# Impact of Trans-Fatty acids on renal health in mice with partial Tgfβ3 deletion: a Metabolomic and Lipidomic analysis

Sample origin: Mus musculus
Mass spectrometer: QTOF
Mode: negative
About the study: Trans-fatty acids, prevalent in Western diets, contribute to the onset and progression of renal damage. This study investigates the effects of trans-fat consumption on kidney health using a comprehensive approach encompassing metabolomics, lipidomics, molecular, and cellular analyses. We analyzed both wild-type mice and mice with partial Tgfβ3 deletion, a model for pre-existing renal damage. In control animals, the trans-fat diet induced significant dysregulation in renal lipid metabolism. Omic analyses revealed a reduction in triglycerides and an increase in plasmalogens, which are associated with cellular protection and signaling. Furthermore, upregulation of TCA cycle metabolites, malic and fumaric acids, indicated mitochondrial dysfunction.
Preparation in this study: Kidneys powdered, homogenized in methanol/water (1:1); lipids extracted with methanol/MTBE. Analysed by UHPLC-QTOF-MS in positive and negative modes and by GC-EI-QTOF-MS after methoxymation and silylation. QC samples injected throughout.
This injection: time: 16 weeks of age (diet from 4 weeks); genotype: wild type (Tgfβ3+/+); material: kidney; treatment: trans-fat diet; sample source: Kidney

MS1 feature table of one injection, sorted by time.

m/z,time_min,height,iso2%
855.502,12.30,1.1e3,-
625.108,12.30,9.7e2,-
596.010,12.31,1.9e3,-
146.962,12.31,1.3e3,-
363.928,12.33,1.2e3,-
402.976,12.33,9.7e2,-
352.861,12.36,1.4e3,-
822.525,12.36,8.6e2,-
376.951,12.38,1.3e3,-
771.564,12.38,1.2e3,-
160.842,12.38,1.2e3,-
798.528,12.38,1.2e3,-
311.962,12.38,9.3e2,-
239.905,12.41,9.4e2,-
289.908,12.41,8.9e2,-
772.515,12.41,8.8e2,-
460.002,12.45,1.5e3,-
176.951,12.45,9.5e2,-
433.965,12.45,8.3e2,-
144.897,12.46,1.1e3,-
218.984,12.46,8.8e2,-
829.096,12.53,2.2e3,-
805.522,12.53,1.6e3,-
606.039,12.55,3.0e3,-
945.510,12.55,2.7e3,-
818.559,12.55,1.2e3,-
568.494,12.55,1.1e3,-
890.489,12.55,9.2e2,-
952.530,12.56,2.2e3,-
960.476,12.56,2.2e3,-
1013.497,12.56,1.4e3,-
244.973,12.56,1.1e3,-
598.504,12.56,1.1e3,-
1029.466,12.56,1.0e3,-
1081.483,12.56,9.4e2,-
680.058,12.58,2.6e3,-
830.094,12.58,2.1e3,-
915.475,12.58,1.9e3,-
1019.513,12.58,1.8e3,-
861.544,12.58,1.3e3,-
